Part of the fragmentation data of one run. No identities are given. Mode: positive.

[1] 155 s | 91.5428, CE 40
56.9651:8 62.0243:6 65.0389:27 71.0293:12 72.9373:17 73.0472:100 74.0466:6 75.0266:4 82.0137:16

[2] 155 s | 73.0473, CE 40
53.0396:3 55.0183:2 55.0547:53 56.0501:7 56.0583:7 57.0339:5 58.0417:3 61.0110:14 62.0243:39 62.5251:4 62.9902:4 71.0295:100 71.5298:15 73.0473:73

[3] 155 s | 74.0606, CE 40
50.5171:1 56.0500:4 56.0577:1 56.9654:3 57.0341:5 58.0295:1 62.0243:19 62.5252:2 63.0231:2 71.0295:50 71.5302:10 72.0283:7 74.0604:100

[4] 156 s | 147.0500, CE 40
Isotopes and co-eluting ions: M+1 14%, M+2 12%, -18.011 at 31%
68.9825:85 84.0819:38 91.0536:78 105.0029:100

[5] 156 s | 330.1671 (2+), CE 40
56.0501:15 61.0116:7 70.0655:100 72.0812:10 84.0811:12 86.0964:26 98.9846:16 104.0532:7 110.0718:8 116.0705:75 129.1024:10 129.2339:5 147.0425:6 217.1178:31 544.2640:7

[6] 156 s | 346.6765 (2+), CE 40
70.0656:43 72.0812:15 76.0397:13 84.0443:9 84.0806:10 86.0967:34 115.0502:11 120.0808:100 121.0834:11 129.1026:10 132.0803:13 166.0870:15 223.1074:10 235.0109:9 295.1630:59 295.6653:15 300.1566:9 303.0680:9 323.6729:8 329.1796:10 346.6767:13 617.6816:9

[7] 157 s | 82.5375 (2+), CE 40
55.0548:15 62.0243:45 62.5250:8 63.0229:5 71.0295:100 71.5301:17 72.0282:14 80.0349:4 100.0244:11

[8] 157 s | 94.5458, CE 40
62.0243:43 63.0229:8 67.0545:4 71.0295:100 72.0282:19 80.0350:4 82.0142:7

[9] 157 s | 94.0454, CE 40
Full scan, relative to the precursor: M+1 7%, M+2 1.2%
62.0243:35 63.0229:4 67.0547:3 71.0295:100 72.0283:14 80.0348:5 82.0143:6

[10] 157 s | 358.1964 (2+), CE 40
70.0656:100 72.0811:9 73.0471:4 76.3279:3 80.2421:4 84.0444:7 84.0812:10 86.0965:38 110.0717:5 122.8055:4 129.1021:10 148.0615:5 177.1687:3 183.1478:6 211.1439:10 245.1131:55 303.0632:4 330.7527:4 330.8407:4

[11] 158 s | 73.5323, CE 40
55.0182:3 55.0548:43 56.0498:10 56.0581:5 57.0339:4 61.0110:16 62.0243:35 62.5252:7 62.9904:6 63.0234:6 71.0296:100 71.5300:15 72.0283:12

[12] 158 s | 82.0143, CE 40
53.0191:2 55.0548:12 56.9652:2 62.0243:47 71.0295:100 80.0347:4 82.0141:12

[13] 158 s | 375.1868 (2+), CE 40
70.0655:77 72.0811:12 76.0397:11 84.0447:32 84.0810:16 86.0967:45 87.0552:11 88.0391:30 115.0503:20 120.0808:100 129.1019:14 132.0806:27 132.1013:12 133.0612:32 223.1058:15 244.0898:46 323.6736:83 324.1756:31 328.6657:17 357.1754:16 358.1629:15 375.1851:36

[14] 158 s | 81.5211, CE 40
53.0393:3 56.9653:3 62.0243:45 71.0295:100 79.0547:11

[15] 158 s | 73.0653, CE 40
51.0722:2 54.0688:2 55.0182:3 55.0548:60 56.0500:5 56.0581:7 57.0340:4 61.0109:18 62.0243:38 62.5254:5 62.9904:5 71.0295:100 71.5301:11 73.0653:26

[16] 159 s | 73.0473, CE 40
53.0388:2 55.0182:5 55.0547:60 56.0501:5 56.0582:7 57.0341:4 61.0110:17 62.0243:42 62.5247:5 62.9901:3 71.0296:100 71.5300:11 73.0472:79

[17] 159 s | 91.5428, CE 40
56.9652:7 62.0241:6 65.0391:22 70.9985:4 71.0292:13 72.9374:15 73.0473:100 74.0465:7 82.0147:16

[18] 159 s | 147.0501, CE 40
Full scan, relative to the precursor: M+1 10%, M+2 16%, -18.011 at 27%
84.0814:41 86.9932:74 91.0542:38 105.0036:52 119.0679:100 119.0852:37

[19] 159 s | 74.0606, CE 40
56.0501:4 56.0581:1 56.9653:2 57.0340:5 58.0294:1 62.0243:17 62.5251:2 63.0232:3 71.0296:40 71.5304:7 72.0282:7 74.0605:100

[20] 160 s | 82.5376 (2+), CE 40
55.0548:16 62.0243:43 62.5249:7 63.0231:6 71.0295:100 71.5302:19 72.0282:14 80.0349:3 100.0245:11

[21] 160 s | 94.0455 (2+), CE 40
62.0243:42 62.5250:7 63.0230:5 67.0543:3 71.0295:100 71.5302:18 72.0283:13 80.0350:3 82.0142:8 100.0246:5

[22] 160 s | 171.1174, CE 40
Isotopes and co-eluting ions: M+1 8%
68.9824:6 69.9834:13 70.9801:12 83.0154:4 84.0121:3 86.9930:9 87.9939:19 88.9904:18 105.0033:6 106.0043:16 107.0009:14 107.0798:3 111.0104:5 112.0060:4 124.1058:17 125.1120:100 126.1146:7 129.0205:12 130.0166:11 135.0737:3 148.0506:5 171.1150:5

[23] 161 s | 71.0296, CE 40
53.0025:7 53.0392:5 55.0185:4 55.0548:100 57.0578:25 62.0243:30 62.5251:4 71.0295:64

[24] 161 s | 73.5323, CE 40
55.0548:46 56.0502:8 56.0581:4 57.0341:3 61.0110:17 62.0244:40 62.5250:7 62.9900:5 63.0234:6 71.0295:100 71.5300:17 72.0283:10

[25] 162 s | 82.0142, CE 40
55.0548:13 62.0243:48 71.0296:100 80.0347:3 82.0142:12

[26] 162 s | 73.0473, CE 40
55.0183:4 55.0548:55 55.3574:2 56.0500:8 56.0580:5 57.0342:3 58.0408:3 61.0109:17 62.0244:39 62.5248:6 62.9901:5 71.0295:100 71.5303:13 73.0472:77

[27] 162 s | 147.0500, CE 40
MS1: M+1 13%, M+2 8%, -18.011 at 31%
68.9830:4 84.0445:4 86.9927:10 91.0542:10 92.0581:8 105.0040:7 114.1094:4 118.0639:16 119.0685:100 120.0710:4 142.0807:4

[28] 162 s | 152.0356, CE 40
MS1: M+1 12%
68.9827:15 69.9834:42 70.9801:39 82.0140:11 83.0152:39 84.0116:37 87.9941:24 88.9907:21 100.0245:11 101.0255:41 102.0219:34 106.0041:10 107.0012:7 110.0092:7 110.0351:15 111.0100:42 112.0061:36 128.0191:16 129.0204:100 130.0168:87 147.0312:8 148.0276:7

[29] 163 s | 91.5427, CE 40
62.0242:5 65.0391:81 71.0296:8 72.9376:8 73.0472:100 74.0469:6 82.0142:14

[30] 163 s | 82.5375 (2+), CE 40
55.0548:21 62.0243:40 62.5248:7 63.0229:5 71.0295:100 71.5302:19 72.0281:12 80.0348:4 100.0244:11 101.0257:2

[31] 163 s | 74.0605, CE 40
56.0500:4 57.0341:5 62.0243:15 62.5251:2 63.0232:2 71.0295:42 71.5300:7 72.0280:6 74.0604:100

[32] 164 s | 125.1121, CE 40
84.0120:3 84.9601:34 89.0397:2 97.0959:6 98.1009:3 102.0221:3 105.0668:3 106.0733:18 107.0789:14 108.0851:3 125.1122:100

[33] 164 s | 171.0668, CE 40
68.9826:7 69.9834:14 70.9801:14 83.0151:4 84.0115:5 86.9930:10 87.9939:21 88.9904:18 105.0033:7 106.0044:17 107.0008:14 107.0798:4 111.0107:4 112.0065:4 124.1058:18 125.1120:100 126.1149:7 128.0197:3 129.0200:13 130.0168:13 149.0484:3 171.0631:12

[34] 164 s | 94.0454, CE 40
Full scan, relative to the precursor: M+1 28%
53.0391:3 62.0243:31 63.0230:4 67.0547:5 71.0295:100 72.0281:13 77.0389:3 80.0346:4 82.0141:5

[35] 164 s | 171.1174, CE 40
68.9827:7 69.9833:14 70.9801:13 83.0152:4 84.0118:4 86.9928:9 87.9939:23 88.9904:20 101.0258:4 105.0035:8 106.0042:17 107.0006:16 111.0108:6 112.0066:4 124.1058:17 125.1121:100 126.1153:7 129.0203:12 130.0168:13 148.0519:4 149.0475:5 171.1175:5

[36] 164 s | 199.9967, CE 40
118.0651:12 119.0728:12 154.0414:100 155.0447:6

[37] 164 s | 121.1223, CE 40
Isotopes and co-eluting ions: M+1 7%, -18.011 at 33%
65.0387:44 79.0549:28 91.0537:50 93.0702:51 104.0576:100

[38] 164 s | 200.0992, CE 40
118.0651:12 119.0728:12 154.0415:100 155.0448:6

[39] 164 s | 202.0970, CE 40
118.0651:12 119.0727:13 156.0385:100 157.0418:7

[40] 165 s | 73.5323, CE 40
53.2591:3 55.0183:4 55.0548:54 56.0499:7 56.0584:7 57.0343:5 58.0418:3 61.0108:21 62.0243:38 62.5247:7 62.9902:6 63.0230:7 71.0295:100 71.5302:11 72.0283:8

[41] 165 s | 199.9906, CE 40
118.0651:12 119.0728:12 154.0415:100 154.0635:2 155.0447:4

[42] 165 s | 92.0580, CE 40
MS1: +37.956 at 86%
53.0389:6 65.0388:6 66.0421:13 74.0464:6 77.0387:6 92.0580:100

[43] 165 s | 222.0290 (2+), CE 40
58.0656:41 91.0544:43 119.0490:35 120.0805:81 135.0441:25 149.0228:10 156.9751:11 163.0390:16 166.0865:28 172.0815:18 175.0867:17 176.0900:18 177.1037:11 178.1230:46 200.0764:38 204.1378:32 209.0112:12 212.0344:15 218.0901:10 222.0290:58 225.0428:100 227.0201:16

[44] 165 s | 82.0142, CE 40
55.0548:17 62.0243:45 71.0296:100 80.0350:3 82.0143:11

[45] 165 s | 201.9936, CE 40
118.0651:12 119.0726:13 155.0450:4 156.0384:100 157.0419:6

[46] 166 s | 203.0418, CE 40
118.0648:2 119.0689:12 120.0763:11 156.0385:18 157.0418:100 158.0450:3

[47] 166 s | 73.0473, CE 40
55.0183:3 55.0548:57 56.0499:8 56.0581:4 57.0339:3 61.0109:21 62.0243:40 62.5247:5 62.9902:5 71.0295:100 71.5307:14 71.5383:3 73.0473:84

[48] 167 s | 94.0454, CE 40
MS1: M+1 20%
62.0243:31 63.0229:3 67.0547:3 71.0295:100 72.0282:13 80.0348:5 82.0140:6

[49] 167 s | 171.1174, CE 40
68.9826:10 69.9833:20 70.9801:18 83.0148:6 84.0113:5 86.9934:14 87.9940:28 88.9903:25 105.0033:10 106.0040:23 107.0007:21 111.0099:7 112.0065:5 124.1059:18 125.1120:100 126.1149:8 128.0194:4 129.0206:16 130.0168:14 148.0512:7 149.0474:6 171.1179:5

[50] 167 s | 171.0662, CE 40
68.9825:9 69.9834:20 70.9800:21 83.0153:4 84.0116:6 86.9930:12 87.9940:27 88.9904:26 101.0259:5 102.0215:5 105.0033:9 106.0043:22 107.0009:21 111.0099:7 112.0058:5 124.1060:16 125.1120:100 126.1156:7 129.0201:19 130.0168:16 148.0511:7 149.0479:6

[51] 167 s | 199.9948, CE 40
118.0650:13 119.0727:13 154.0414:100 155.0446:7

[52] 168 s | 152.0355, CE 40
68.9825:14 69.9834:38 70.9800:36 82.0141:12 83.0151:36 84.0116:33 86.9926:8 87.9937:26 88.9902:20 100.0243:13 101.0257:36 102.0220:33 106.0038:7 107.0009:7 110.0348:11 111.0097:37 112.0062:27 128.0203:14 129.0203:100 130.0166:76 147.0305:9 148.0276:6

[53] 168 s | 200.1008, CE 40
118.0651:12 119.0728:12 154.0415:100 154.0639:2 155.0447:8

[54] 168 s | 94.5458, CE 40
62.0243:43 63.0230:6 67.0547:4 71.0295:100 72.0282:16 77.0389:2 80.0347:4 82.0141:7

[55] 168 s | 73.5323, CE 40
55.0183:4 55.0547:42 56.0501:7 56.0580:4 57.0342:4 61.0111:16 62.0243:38 62.5245:5 62.9901:4 63.0230:5 70.0423:2 71.0295:100 71.5302:18 72.0283:15

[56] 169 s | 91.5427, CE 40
56.9653:8 65.0391:67 71.0293:11 72.9374:12 73.0473:100 74.0470:9 82.0141:15 88.0930:4

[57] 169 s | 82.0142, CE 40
55.0548:16 62.0243:51 71.0295:100 80.0348:4 82.0141:12

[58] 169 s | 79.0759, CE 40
51.0235:15 53.0027:26 53.0391:100 53.6452:8 56.9653:19 60.9870:11 61.0109:17 63.9982:37 77.0389:18

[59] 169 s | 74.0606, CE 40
56.0500:4 56.0581:1 56.9654:1 57.0341:6 58.0294:1 62.0243:17 62.5248:4 63.0226:2 71.0295:48 71.5301:8 72.0284:6 74.0604:100

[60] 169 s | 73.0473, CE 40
55.0548:39 56.0500:6 56.0582:4 57.0342:3 61.0112:15 62.0243:42 62.5250:6 62.9906:4 71.0296:100 71.5301:12 73.0473:63

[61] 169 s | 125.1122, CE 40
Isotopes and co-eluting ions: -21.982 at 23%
84.9600:35 97.0957:3 102.0219:6 106.0734:14 107.0790:13 108.0442:5 108.0854:3 125.1122:100

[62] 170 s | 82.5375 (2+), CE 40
55.0548:17 62.0243:42 62.5249:8 63.0229:5 71.0295:100 71.5302:18 72.0281:12 80.0347:4 82.5377:2 100.0246:12

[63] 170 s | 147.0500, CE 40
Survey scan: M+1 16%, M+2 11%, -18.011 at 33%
69.9030:30 86.9928:100 91.0551:34 105.0039:46 105.0702:37 119.0506:32 119.0679:66 119.0864:34

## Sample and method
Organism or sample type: Homo sapiens
MS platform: Thermo Orbitrap Exploris 120
Preparation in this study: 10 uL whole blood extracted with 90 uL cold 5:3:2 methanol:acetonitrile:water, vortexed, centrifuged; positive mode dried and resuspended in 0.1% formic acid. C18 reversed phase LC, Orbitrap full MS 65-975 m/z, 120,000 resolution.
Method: positive ion mode, C18
Material: whole blood
Sample: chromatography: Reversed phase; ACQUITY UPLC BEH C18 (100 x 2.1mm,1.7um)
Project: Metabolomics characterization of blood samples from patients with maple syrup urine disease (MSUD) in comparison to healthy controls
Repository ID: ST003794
